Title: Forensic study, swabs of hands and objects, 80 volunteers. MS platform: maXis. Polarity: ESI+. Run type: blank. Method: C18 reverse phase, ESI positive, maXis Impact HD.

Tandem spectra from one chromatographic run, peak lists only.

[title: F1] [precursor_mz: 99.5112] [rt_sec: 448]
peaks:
87.001, 727 / 99.515, 1000

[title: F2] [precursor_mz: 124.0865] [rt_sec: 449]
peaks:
98.027, 218 / 115.955, 172 / 124.085, 1000

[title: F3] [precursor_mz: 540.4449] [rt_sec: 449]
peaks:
95.004, 426 / 133.083, 804 / 134.085, 412
177.131, 426 / 233.164, 331 / 309.278, 338
314.298, 412 / 328.899, 426 / 330.310, 460
393.286, 351 / 396.779, 331 / 475.134, 385
491.249, 324 / 507.502, 439 / 521.062, 324
523.417, 1000 / 524.434, 358 / 525.439, 453

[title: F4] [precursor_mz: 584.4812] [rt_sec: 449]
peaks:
184.882, 322 / 215.909, 307 / 233.186, 322
234.167, 300 / 244.170, 350 / 254.951, 400
282.898, 386 / 329.313, 307 / 339.276, 486
344.931, 279 / 353.175, 400 / 356.328, 457
400.736, 336 / 523.438, 314 / 535.174, 364
565.530, 293 / 578.447, 307 / 584.487, 1000

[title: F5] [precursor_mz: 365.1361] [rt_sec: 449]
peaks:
133.088, 292 / 158.973, 332 / 164.079, 354
179.097, 286 / 184.882, 274 / 191.175, 326
219.025, 229 / 228.949, 280 / 232.082, 263
307.153, 400 / 318.204, 246 / 319.279, 332
324.146, 332 / 333.203, 251 / 363.156, 274
363.205, 349 / 363.253, 326 / 365.135, 1000

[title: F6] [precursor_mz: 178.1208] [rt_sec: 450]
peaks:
91.058, 191 / 138.025, 52 / 178.123, 1000

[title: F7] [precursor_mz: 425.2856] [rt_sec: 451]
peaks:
167.058, 41 / 169.998, 39 / 237.118, 52
255.147, 23 / 282.180, 19 / 293.855, 21
300.790, 46 / 302.886, 41 / 315.112, 47
322.316, 44 / 322.945, 53 / 324.329, 35
335.937, 28 / 381.253, 26 / 386.054, 27
421.211, 27 / 423.192, 20 / 425.285, 1000

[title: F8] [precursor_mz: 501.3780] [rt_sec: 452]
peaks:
143.106, 331 / 192.980, 239 / 213.988, 401
221.249, 507 / 242.967, 352 / 253.736, 190
296.793, 253 / 304.983, 176 / 309.177, 225
345.835, 268 / 376.875, 282 / 431.468, 500
458.231, 253 / 475.233, 225 / 475.401, 310
499.352, 486 / 499.451, 324 / 501.373, 1000

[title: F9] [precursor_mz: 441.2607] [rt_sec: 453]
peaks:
110.016, 221 / 113.935, 211 / 132.104, 158
168.039, 165 / 180.980, 189 / 231.072, 242
235.084, 182 / 238.132, 168 / 240.917, 130
242.992, 305 / 278.811, 189 / 339.144, 200
356.223, 189 / 392.344, 123 / 410.324, 144
438.400, 140 / 439.370, 158 / 441.261, 1000

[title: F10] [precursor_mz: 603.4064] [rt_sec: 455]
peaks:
185.125, 383 / 216.853, 438 / 217.037, 430
247.868, 492 / 262.938, 477 / 287.123, 500
303.121, 492 / 321.197, 344 / 322.848, 477
386.292, 422 / 421.341, 422 / 426.268, 391
445.877, 438 / 499.006, 430 / 534.787, 406
549.491, 500 / 601.370, 383 / 603.402, 1000

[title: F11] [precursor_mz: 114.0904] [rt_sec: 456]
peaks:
110.148, 312 / 114.090, 1000

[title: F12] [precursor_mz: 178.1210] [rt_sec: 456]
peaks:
91.050, 244 / 119.045, 183 / 121.064, 263
151.078, 61 / 153.940, 221 / 158.963, 61
178.123, 1000
